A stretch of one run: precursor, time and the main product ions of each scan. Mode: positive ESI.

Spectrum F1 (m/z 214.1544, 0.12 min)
85.0377|183, 112.9650|47, 113.0305|395, 113.9473|83, 127.0832|321, 130.0462|52, 155.0762|370, 172.1036|81, 172.9820|174, 197.1208|999

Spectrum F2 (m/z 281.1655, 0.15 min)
121.0272|29, 122.0325|27, 123.0314|28, 149.0224|553, 150.0259|788, 151.0272|999, 205.0849|41, 206.0899|63, 207.0914|185, 281.1655|353

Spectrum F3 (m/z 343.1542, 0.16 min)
59.0635|52, 88.1106|46, 163.0760|107, 241.9874|33, 256.1604|50, 260.9588|43, 282.9633|40, 301.1354|152, 302.1448|999, 325.0348|36

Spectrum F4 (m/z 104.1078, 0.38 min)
58.0656|242, 58.0901|8, 59.0735|20, 60.0811|300, 104.1048|999

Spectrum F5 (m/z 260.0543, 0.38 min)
98.9738|157, 112.8944|999, 178.0097|196, 198.9805|155, 201.9268|118, 224.0003|51, 225.1456|38, 242.1588|53, 243.1403|79, 260.0522|759

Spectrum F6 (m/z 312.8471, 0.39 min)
112.8946|135, 114.8929|999, 116.8906|713, 136.9386|189, 138.9381|197, 212.8680|145, 212.9687|65, 214.8680|375, 214.9677|97, 312.8445|888

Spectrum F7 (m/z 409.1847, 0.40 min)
112.8949|243, 114.8923|469, 136.9393|195, 212.8682|252, 212.9705|138, 234.9163|98, 308.8495|134, 310.8473|999, 310.9467|79, 409.1811|853

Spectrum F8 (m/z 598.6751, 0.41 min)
112.8949|382, 136.9382|252, 222.9854|935, 268.8282|248, 292.8738|260, 318.9160|294, 402.9630|432, 500.6946|727, 500.9435|446, 598.6746|999

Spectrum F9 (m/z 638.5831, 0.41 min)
112.8955|220, 114.8915|115, 270.8255|149, 286.8018|142, 292.8745|316, 294.8723|232, 308.8500|153, 360.7322|122, 442.7367|465, 540.7142|999

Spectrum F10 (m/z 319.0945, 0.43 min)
136.9397|270, 138.9384|391, 218.9412|104, 220.9006|38, 220.9405|230, 234.9172|41, 236.9159|118, 258.9787|18, 274.9116|16, 319.0978|999

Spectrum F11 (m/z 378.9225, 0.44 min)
114.8920|277, 138.9373|216, 222.9855|999, 280.9026|153, 281.0051|182, 281.0837|181, 281.1125|397, 296.0634|216, 296.8599|187, 296.9291|410

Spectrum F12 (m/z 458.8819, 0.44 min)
114.8925|216, 136.9389|228, 263.0471|248, 278.9507|232, 294.9304|353, 360.7385|286, 360.9601|441, 361.0369|254, 376.9312|999, 458.8770|238

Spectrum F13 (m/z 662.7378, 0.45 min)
195.9737|307, 292.8751|532, 308.8460|470, 425.1381|690, 562.7947|300, 564.7670|999, 564.8403|355, 564.9050|372, 602.8635|310, 662.7380|658

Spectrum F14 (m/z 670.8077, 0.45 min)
234.9192|143, 294.8706|221, 294.9313|244, 332.8932|168, 376.9304|219, 392.9075|999, 474.8507|214, 474.9146|285, 572.8231|428, 572.8828|748

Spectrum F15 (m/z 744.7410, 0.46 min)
425.1242|356, 425.1455|622, 467.1590|435, 564.7538|410, 603.5270|348, 603.5499|353, 646.8131|548, 646.8484|768, 714.8666|999, 744.7327|942

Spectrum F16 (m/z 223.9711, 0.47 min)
59.0513|46, 73.0656|370, 89.0597|41, 117.0903|35, 131.1051|155, 147.0819|39, 150.0227|34, 151.0975|79, 207.1578|844, 223.9724|999

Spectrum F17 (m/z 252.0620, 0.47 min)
101.0607|57, 119.0482|57, 136.9402|38, 168.1143|48, 179.1075|64, 210.1452|49, 210.1649|64, 235.0976|100, 235.1679|479, 252.0650|999

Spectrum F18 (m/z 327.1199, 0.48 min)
98.9848|20, 152.0689|11, 174.9957|24, 197.0596|11, 229.1446|25, 251.0020|22, 253.0827|27, 310.2001|14, 310.2314|18, 327.1175|999

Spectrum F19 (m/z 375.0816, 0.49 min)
112.8974|87, 136.9410|116, 276.9072|52, 277.0815|643, 292.8749|91, 293.0343|48, 293.0819|36, 293.1206|37, 293.1568|37, 375.0828|999

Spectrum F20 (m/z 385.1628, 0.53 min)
59.0625|37, 136.9375|37, 283.9792|26, 287.1270|30, 300.9308|31, 303.1059|33, 303.1401|23, 325.1874|38, 368.2858|25, 385.1607|999

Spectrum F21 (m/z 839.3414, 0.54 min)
425.1360|358, 453.1672|999, 839.3414|141

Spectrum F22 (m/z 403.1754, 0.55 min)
119.0488|803, 152.1056|108, 224.1061|112, 249.1134|166, 265.1047|326, 267.1208|170, 283.1162|999, 385.1697|442, 387.1782|447, 403.1716|983

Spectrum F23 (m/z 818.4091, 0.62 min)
119.0853|87, 281.1385|53, 387.1794|279, 404.2061|205, 415.2124|999, 432.2391|626, 818.4149|446

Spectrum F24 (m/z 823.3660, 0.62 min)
409.1631|238, 437.1929|999, 453.1694|67, 823.3724|360

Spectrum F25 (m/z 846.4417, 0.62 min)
119.0856|127, 135.0803|40, 281.1389|90, 295.1171|28, 397.2006|31, 415.2108|999, 432.2378|527, 846.4422|245

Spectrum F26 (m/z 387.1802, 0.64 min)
105.0704|477, 119.0492|28, 121.0641|81, 175.0143|102, 267.1223|45, 275.0703|42, 281.1058|21, 331.1311|380, 369.1701|22, 387.1845|999

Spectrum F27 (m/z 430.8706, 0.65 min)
105.0714|30, 107.0845|20, 133.0650|999, 135.0833|24, 151.0786|42, 279.1237|185, 297.1335|918, 413.1840|31, 415.2051|46

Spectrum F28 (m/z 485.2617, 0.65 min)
69.0469|7, 71.0621|248, 283.1767|14, 440.2194|6, 468.2373|7, 468.3705|8, 468.3846|5, 485.2620|999

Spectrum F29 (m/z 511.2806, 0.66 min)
97.0762|440, 293.1930|30, 437.1970|140, 451.1661|37, 453.1669|999, 511.2760|729

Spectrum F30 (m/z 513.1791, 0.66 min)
99.0921|49, 124.9913|32, 185.0128|27, 233.0479|29, 259.0600|42, 379.1073|34, 415.2112|19, 453.1623|297, 455.1606|29, 513.1794|999

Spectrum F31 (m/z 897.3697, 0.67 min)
437.1931|28, 453.1674|999, 454.1736|52, 455.1648|65, 482.1512|34, 482.1794|55, 483.1682|689, 483.2415|125, 511.1068|26, 897.3654|357

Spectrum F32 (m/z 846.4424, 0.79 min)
119.0857|84, 135.0802|24, 281.1391|62, 415.2117|999, 432.2387|290, 846.4427|197

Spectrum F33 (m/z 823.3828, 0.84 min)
409.1703|267, 437.1922|999, 453.1680|104, 454.1712|70, 455.1679|148, 823.3774|673

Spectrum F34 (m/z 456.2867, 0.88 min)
59.0628|200, 88.1125|999, 119.0846|26, 344.9484|26, 397.2105|22, 439.3242|51, 454.7114|31

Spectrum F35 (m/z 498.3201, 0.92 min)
100.1136|42, 102.1280|391, 199.1676|36, 283.1771|147, 378.1255|46, 397.1176|70, 438.1942|125, 463.3540|54, 481.3734|156, 498.3211|999

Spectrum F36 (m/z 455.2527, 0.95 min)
59.0625|202, 402.3399|6, 438.3579|9, 455.2551|999

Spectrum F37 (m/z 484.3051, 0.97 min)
88.1124|338, 133.0869|19, 157.1567|13, 177.1098|17, 201.1852|13, 245.2110|24, 327.1985|45, 467.3535|145, 482.7756|12, 484.3053|999

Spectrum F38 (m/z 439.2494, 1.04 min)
119.0850|999, 133.0625|227, 261.1160|389, 263.1198|99, 318.9805|123, 319.1516|164, 337.2117|84, 378.8398|89, 378.8907|209, 421.2561|126

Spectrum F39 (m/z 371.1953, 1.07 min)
59.0617|622, 129.0600|30, 175.0171|81, 231.0781|48, 241.1812|31, 266.9890|58, 268.2617|177, 311.1178|47, 315.1373|99, 371.1994|999

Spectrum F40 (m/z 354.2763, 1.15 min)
88.1119|999, 195.1201|62, 196.1234|39, 211.1112|40, 253.1262|35, 253.1474|70, 319.1678|39, 337.2123|127, 337.2846|446, 354.2728|930

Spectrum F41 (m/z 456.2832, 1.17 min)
59.0622|999, 60.0648|166, 88.1136|316, 98.0946|92, 156.1359|375, 337.2129|114, 397.2047|243, 412.2494|63, 412.2745|389, 439.3074|93

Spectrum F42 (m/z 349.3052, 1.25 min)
59.0633|430, 71.0610|48, 113.0596|16, 136.0623|18, 149.0184|21, 240.2385|18, 314.9295|20, 331.2640|21, 332.2345|28, 349.3034|999

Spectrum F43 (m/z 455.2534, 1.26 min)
59.0622|427, 119.0842|32, 384.3337|38, 402.3000|16, 414.2597|16, 414.2921|16, 419.3320|16, 438.3379|20, 438.3665|33, 455.2567|999

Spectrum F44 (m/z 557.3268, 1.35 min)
279.0965|121, 301.1453|60, 371.2316|78, 372.2407|55, 437.2127|66, 496.9620|81, 497.0517|71, 540.3979|126, 540.4264|249, 557.3275|999

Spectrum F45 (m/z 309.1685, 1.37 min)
133.0638|571, 151.0963|437, 152.1004|303, 231.1026|380, 249.1139|425, 253.1798|151, 274.2218|131, 291.0794|108, 292.2348|203, 292.2556|999

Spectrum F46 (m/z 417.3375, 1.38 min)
59.0648|38, 119.0875|49, 177.1231|55, 253.1951|39, 271.2083|40, 335.1281|70, 381.3119|78, 399.3293|368, 400.3324|34, 417.3408|999

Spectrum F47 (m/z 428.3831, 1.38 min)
59.0627|315, 88.1134|278, 102.1290|136, 120.0941|98, 133.0686|84, 267.1611|119, 327.0857|203, 368.2005|86, 383.3316|160, 428.3880|999

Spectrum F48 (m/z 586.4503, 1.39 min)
133.0849|48, 177.1121|36, 184.0718|82, 199.2112|15, 243.2263|26, 415.2610|40, 569.4006|18, 569.4177|30, 569.4349|80, 586.4529|999

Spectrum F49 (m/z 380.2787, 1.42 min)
101.1076|37, 102.1267|999, 149.0220|54, 251.0486|76, 279.0939|47, 319.9990|42, 338.9653|132, 362.3357|51, 363.3062|34, 380.2826|178

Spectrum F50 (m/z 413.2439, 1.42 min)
59.0617|999, 88.1100|37, 119.0877|142, 133.0622|309, 149.1433|48, 279.1246|170, 301.1480|158, 333.1880|71

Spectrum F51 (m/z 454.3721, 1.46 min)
89.0609|104, 133.0827|78, 177.1120|55, 283.1763|233, 313.2695|215, 413.2649|69, 413.2879|47, 437.2231|37, 437.3481|486, 454.3762|999

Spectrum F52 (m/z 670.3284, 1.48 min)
523.1684|59, 579.2234|129, 581.2375|34, 597.2338|95, 635.2953|353, 653.2965|999, 670.3268|450

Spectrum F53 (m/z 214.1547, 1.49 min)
57.0741|47, 84.0809|77, 85.0402|105, 113.0351|328, 127.0849|207, 155.0815|320, 172.1014|58, 172.9870|243, 197.1288|999, 214.1569|819

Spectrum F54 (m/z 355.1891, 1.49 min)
59.0621|200, 104.9982|187, 119.0839|319, 133.0603|240, 149.0208|161, 159.1187|264, 199.0708|171, 221.1159|462, 273.1802|999, 337.2608|223

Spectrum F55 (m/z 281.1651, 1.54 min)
121.0298|38, 122.0327|31, 149.0223|544, 149.1328|22, 150.0256|817, 151.0275|999, 205.0845|27, 206.0871|100, 207.0906|216, 281.1644|370

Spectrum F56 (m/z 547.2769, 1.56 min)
59.0622|105, 119.0848|143, 166.0571|40, 184.0717|644, 185.0749|102, 291.2297|81, 404.2384|71, 529.3635|78, 530.3765|310, 547.2763|999

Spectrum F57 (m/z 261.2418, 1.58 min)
98.9750|999, 99.9799|228, 140.0002|453, 141.0055|244, 142.0861|163, 158.9999|337, 159.0381|230, 160.0304|379, 178.0587|122, 201.0265|194

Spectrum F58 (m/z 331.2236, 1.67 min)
91.0542|123, 92.0563|85, 98.9818|61, 149.0231|173, 150.0272|166, 176.9884|48, 206.0907|54, 253.0060|40, 314.1463|194, 331.2243|999

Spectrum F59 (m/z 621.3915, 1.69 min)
88.1124|18, 184.0697|11, 322.2064|14, 343.1918|21, 367.1959|65, 505.2938|29, 539.1971|12, 545.3372|13, 561.2971|47, 621.3988|999

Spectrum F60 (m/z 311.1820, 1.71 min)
105.0702|371, 193.0990|264, 205.0962|173, 219.1139|142, 221.1174|151, 233.1325|234, 293.1763|388, 294.1665|146, 294.1942|154, 311.1826|999

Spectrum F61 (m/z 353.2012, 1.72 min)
74.0993|54, 75.0969|23, 166.1122|23, 203.1443|40, 270.1019|23, 293.1777|999, 294.1844|106, 311.2040|25, 312.1733|31, 335.2943|58

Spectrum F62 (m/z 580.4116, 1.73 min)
184.0712|131, 284.2972|39, 301.1379|230, 302.1427|225, 302.3008|95, 504.3423|48, 522.3514|999, 563.3351|24

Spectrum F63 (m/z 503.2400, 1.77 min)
105.0721|64, 119.0833|91, 122.0707|820, 382.2789|999, 406.3639|75, 442.2340|105, 444.2772|92, 459.2402|80, 460.2523|964, 486.3543|103

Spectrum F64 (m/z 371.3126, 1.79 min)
59.0615|999, 129.0518|191, 241.1800|87, 243.1986|87, 267.0021|150, 326.3207|135, 353.3066|140, 354.2841|105, 355.0709|246, 371.3087|486

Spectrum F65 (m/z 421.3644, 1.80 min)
59.0609|999, 89.1153|114, 133.0624|70, 143.1164|326, 256.9941|267, 295.9892|156, 338.9776|501, 361.1401|517, 361.1726|259, 363.1773|115

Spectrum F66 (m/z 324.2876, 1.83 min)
88.1099|26, 149.0237|700, 205.0832|153, 205.0956|71, 223.1126|46, 279.1006|72, 279.1587|560, 282.1382|39, 307.2213|22, 324.2875|999

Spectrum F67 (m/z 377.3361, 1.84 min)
59.0626|343, 123.1191|37, 154.9415|33, 160.9903|34, 217.0536|241, 235.0667|31, 256.9648|999, 261.0409|269, 267.2086|44, 317.0175|113

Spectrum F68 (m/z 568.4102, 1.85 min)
184.0724|186, 492.3463|50, 510.3560|999, 568.4120|193

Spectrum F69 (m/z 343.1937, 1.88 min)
129.0721|47, 173.0654|36, 193.0588|36, 207.0780|109, 223.1088|52, 301.1401|70, 302.1435|429, 325.1595|89, 325.1766|44, 343.1908|999

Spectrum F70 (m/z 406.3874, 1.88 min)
88.1136|967, 89.0594|76, 207.0457|203, 223.0611|60, 308.2869|106, 319.3112|72, 323.1538|73, 371.1822|155, 389.2164|259, 406.3908|999

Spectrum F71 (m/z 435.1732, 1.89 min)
59.0626|95, 165.0302|102, 183.0417|161, 184.0670|94, 228.9970|456, 379.1138|77, 383.3296|175, 400.3211|252, 417.3270|81, 435.1692|999

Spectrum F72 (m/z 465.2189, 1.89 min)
119.0868|126, 220.1217|257, 223.1519|79, 235.1485|999, 237.1631|198, 281.1087|130, 299.1266|91, 313.1439|121, 331.1445|659, 465.2147|446

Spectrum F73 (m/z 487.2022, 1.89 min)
219.0550|113, 293.1794|90, 353.1237|64, 353.1430|34, 367.2172|75, 426.2674|22, 427.2388|135, 444.2679|52, 444.2927|22, 487.2004|999

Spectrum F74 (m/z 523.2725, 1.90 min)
59.0626|194, 104.1086|48, 105.1080|18, 184.0723|202, 185.0774|60, 443.3334|12, 504.3431|10, 505.3521|131, 521.6947|45, 523.2709|999

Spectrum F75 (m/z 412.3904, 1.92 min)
59.0624|338, 88.1114|15, 349.3119|50, 395.2914|32, 412.3944|999

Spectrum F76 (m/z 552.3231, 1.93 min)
88.1132|262, 119.0801|35, 165.0702|28, 235.1423|25, 237.1599|33, 355.0722|41, 411.3117|77, 492.2406|36, 494.2488|78, 552.3235|999

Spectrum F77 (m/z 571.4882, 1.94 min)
89.0602|208, 133.0856|291, 134.0893|73, 177.1122|159, 178.1145|57, 283.1780|37, 328.2018|44, 371.2275|807, 372.2312|999, 554.4341|227

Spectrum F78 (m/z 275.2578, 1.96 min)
59.0630|401, 88.1142|445, 107.0713|490, 113.9492|470, 131.0848|543, 154.9734|439, 184.0719|395, 215.1046|556, 256.9592|999, 257.2606|598

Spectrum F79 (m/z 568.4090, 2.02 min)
104.1067|21, 184.0725|103, 492.3442|60, 510.3549|999, 568.4069|179

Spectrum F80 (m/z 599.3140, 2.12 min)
69.0461|63, 119.0859|95, 219.1736|48, 263.1273|31, 397.2002|51, 411.1843|28, 470.2273|61, 526.2891|46, 531.2739|564, 599.3104|999

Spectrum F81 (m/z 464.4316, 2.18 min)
88.1124|522, 292.3015|72, 303.2283|115, 343.0173|69, 404.2297|59, 431.1039|67, 446.3104|69, 447.1141|79, 447.3164|34, 464.4280|999

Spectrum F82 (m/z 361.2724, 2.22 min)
157.1080|95, 163.0742|96, 164.0780|118, 245.2291|86, 269.2292|183, 279.2174|105, 287.2415|89, 301.1438|310, 301.2112|999, 302.1399|77

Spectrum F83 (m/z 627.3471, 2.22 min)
97.0759|242, 219.1734|39, 220.1848|34, 301.1363|90, 371.2479|24, 554.2286|15, 567.4396|22, 610.3640|23, 610.3945|23, 627.3435|999

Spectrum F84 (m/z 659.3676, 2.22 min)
87.0549|84, 129.1015|353, 329.2299|25, 459.2758|49, 518.3932|42, 599.1417|34, 601.4656|34, 615.1408|45, 642.4122|23, 659.3763|999

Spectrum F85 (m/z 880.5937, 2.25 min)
119.0834|40, 151.0972|38, 333.3021|46, 350.3304|142, 397.2052|76, 411.1732|38, 531.2758|999, 548.3051|414, 820.5565|36, 880.5875|418

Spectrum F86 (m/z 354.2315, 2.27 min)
103.0758|46, 150.0535|32, 211.1444|22, 252.1693|24, 294.0163|26, 295.1946|999, 296.1998|100, 313.2057|24, 337.3040|46, 354.2303|655

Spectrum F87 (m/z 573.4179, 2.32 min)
261.0407|29, 295.1243|28, 317.1747|17, 426.3419|23, 453.1844|180, 511.2259|12, 513.1772|25, 513.2239|16, 538.4002|13, 573.4136|999

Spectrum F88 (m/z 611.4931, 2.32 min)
295.1932|873, 333.1614|33, 355.2150|55, 355.2242|45, 355.2527|55, 356.0709|45, 524.3622|89, 551.4313|999, 594.3504|68, 611.4940|124

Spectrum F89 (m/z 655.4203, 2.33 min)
301.1390|103, 301.2105|118, 377.2002|19, 377.2722|56, 535.4578|41, 579.4834|27, 579.5129|20, 582.3215|25, 595.5162|36, 655.4181|999

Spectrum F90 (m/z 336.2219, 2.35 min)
149.0232|48, 151.0970|122, 183.0770|36, 294.1502|45, 295.1959|999, 301.1577|69, 319.2232|59, 319.2556|71, 319.2852|171, 336.2171|243

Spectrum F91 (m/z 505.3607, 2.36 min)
59.0619|999, 227.0993|159, 227.1447|358, 240.2302|327, 342.2989|390, 445.1234|501, 461.1770|227, 461.2073|227, 462.2628|454, 488.3448|466

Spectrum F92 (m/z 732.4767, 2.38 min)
184.0728|56, 489.3488|53, 541.3747|21, 549.3943|17, 549.4196|98, 672.4264|42, 673.3991|131, 673.4458|30, 674.4457|56, 732.4804|999

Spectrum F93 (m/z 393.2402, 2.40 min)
59.0616|400, 115.0861|366, 149.0219|999, 150.0272|876, 151.0288|498, 310.1680|294, 311.2457|434, 333.2004|645, 352.2289|358, 358.3143|557

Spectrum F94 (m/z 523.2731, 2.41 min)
59.0623|111, 184.0755|11, 211.0936|20, 313.2747|12, 327.2004|11, 331.1550|15, 403.2133|100, 463.1435|17, 463.2272|38, 523.2724|999

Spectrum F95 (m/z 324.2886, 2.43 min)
149.0229|999, 205.0878|402, 241.1749|62, 279.0966|67, 279.1588|783, 282.1731|60, 289.1599|117, 307.1715|138, 307.2610|58, 324.2921|295

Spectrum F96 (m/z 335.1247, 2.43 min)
71.0878|16, 149.0231|95, 247.2204|17, 251.1360|13, 252.0774|21, 252.0965|13, 252.1155|17, 275.1600|31, 293.1869|14, 335.1246|999

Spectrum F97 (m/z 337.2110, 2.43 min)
59.0630|999

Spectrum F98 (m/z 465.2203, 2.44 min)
220.1251|328, 223.1433|95, 235.1473|999, 237.1617|181, 331.1451|966, 345.2098|407, 361.1990|297, 364.2642|88, 405.2188|206, 465.2229|387

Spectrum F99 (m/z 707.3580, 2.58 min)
71.0607|131, 184.0715|153, 185.0747|19, 327.2228|27, 377.1246|24, 637.3072|24, 656.7981|16, 659.2864|30, 659.3123|20, 707.3585|999

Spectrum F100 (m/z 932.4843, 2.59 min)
279.1605|23, 581.2387|108, 637.3056|999, 654.3313|617, 932.4828|215

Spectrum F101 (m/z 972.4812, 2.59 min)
525.1814|30, 581.2430|200, 582.2453|20, 637.3040|999, 638.3116|151, 654.3314|392, 655.3358|45, 972.4822|255

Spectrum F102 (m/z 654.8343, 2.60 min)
337.0235|64, 393.0858|60, 469.1177|41, 525.1803|195, 526.1834|38, 581.2423|618, 582.2469|177, 637.3043|999, 638.3099|578, 654.8316|24

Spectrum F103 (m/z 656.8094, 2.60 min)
525.1846|49, 527.1852|85, 581.2414|206, 582.2434|107, 583.2495|378, 637.3065|617, 639.3132|999, 640.3119|135, 654.3348|83, 656.8090|221

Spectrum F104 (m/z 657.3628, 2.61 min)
527.1871|34, 528.1867|52, 581.2389|64, 582.2409|60, 583.2502|113, 584.2516|292, 637.3055|154, 638.3060|159, 639.3105|72, 640.3137|999

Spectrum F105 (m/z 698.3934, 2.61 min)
525.1804|29, 526.1853|57, 581.2434|81, 582.2473|293, 637.3048|121, 638.3101|999

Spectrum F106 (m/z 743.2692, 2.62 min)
413.2768|24, 638.3069|20, 659.2920|33, 660.2900|31, 661.2984|189, 675.2596|48, 699.2802|999, 743.2617|147

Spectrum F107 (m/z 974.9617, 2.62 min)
581.2427|138, 637.3058|999, 638.3113|153, 639.3121|65, 654.3325|210, 655.3386|35, 659.2883|705, 660.2902|93, 966.4484|35, 974.9638|549

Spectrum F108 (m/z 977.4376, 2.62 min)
638.3060|28, 659.2853|999, 660.2881|93, 977.4366|868

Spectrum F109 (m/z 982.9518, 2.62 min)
581.2433|127, 637.3051|972, 638.2906|43, 638.3107|42, 654.3315|278, 655.3416|29, 659.3005|52, 675.2623|999, 676.2552|103, 982.9501|539

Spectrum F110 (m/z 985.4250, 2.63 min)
581.2527|47, 637.3090|311, 638.3100|565, 654.3428|322, 655.3353|492, 659.2866|849, 675.2645|999, 676.2624|66, 677.2402|56, 985.4268|833

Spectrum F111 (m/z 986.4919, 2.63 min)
581.2457|130, 637.3037|939, 638.3131|176, 654.3310|236, 659.2845|144, 660.2896|130, 675.2506|118, 676.2697|135, 682.3622|999, 986.4893|345

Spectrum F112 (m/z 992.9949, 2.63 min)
581.2478|143, 637.3062|999, 638.3124|45, 654.3261|154, 659.2908|50, 695.3607|699, 696.3740|80, 992.9995|188

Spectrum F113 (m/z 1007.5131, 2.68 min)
369.2942|94, 370.3014|115, 581.2426|161, 637.3053|999, 638.3057|96, 654.3318|222, 659.2873|97, 724.4088|875, 947.5079|68, 1007.5167|482

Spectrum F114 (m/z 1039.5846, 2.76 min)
403.2812|310, 659.2865|999, 1039.5813|729

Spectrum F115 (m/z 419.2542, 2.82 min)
59.0662|160, 85.1016|181, 149.0236|999, 181.0283|230, 197.0817|231, 275.1552|210, 293.1768|195, 345.2141|258, 378.1257|172, 402.3394|317

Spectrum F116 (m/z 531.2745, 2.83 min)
119.0852|431, 133.0635|82, 135.0799|12, 235.1476|24, 243.1024|19, 263.1274|72, 307.1182|42, 397.1994|115, 411.1807|72, 531.2750|999

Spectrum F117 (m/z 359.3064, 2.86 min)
135.1185|41, 249.2423|75, 267.2650|224, 299.2779|86, 301.1309|74, 301.1460|138, 314.1545|49, 341.2959|325, 342.0987|182, 359.3030|999

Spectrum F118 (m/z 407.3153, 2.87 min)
121.1028|27, 129.1008|59, 231.1756|22, 297.2596|42, 315.2656|153, 333.2795|29, 347.2270|555, 389.3065|40, 389.3297|29, 407.3142|999

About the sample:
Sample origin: Homo sapiens
Medium: delipidated serum DMEM
Dose: 200 µM oleate for 24 h
Genotype: PNPLA3 I148M variant overexpression
Treatment: BSA-oleate
Strain: HuH-7_Lok
Material: HuH-7_Lok liver cell line cells
Title: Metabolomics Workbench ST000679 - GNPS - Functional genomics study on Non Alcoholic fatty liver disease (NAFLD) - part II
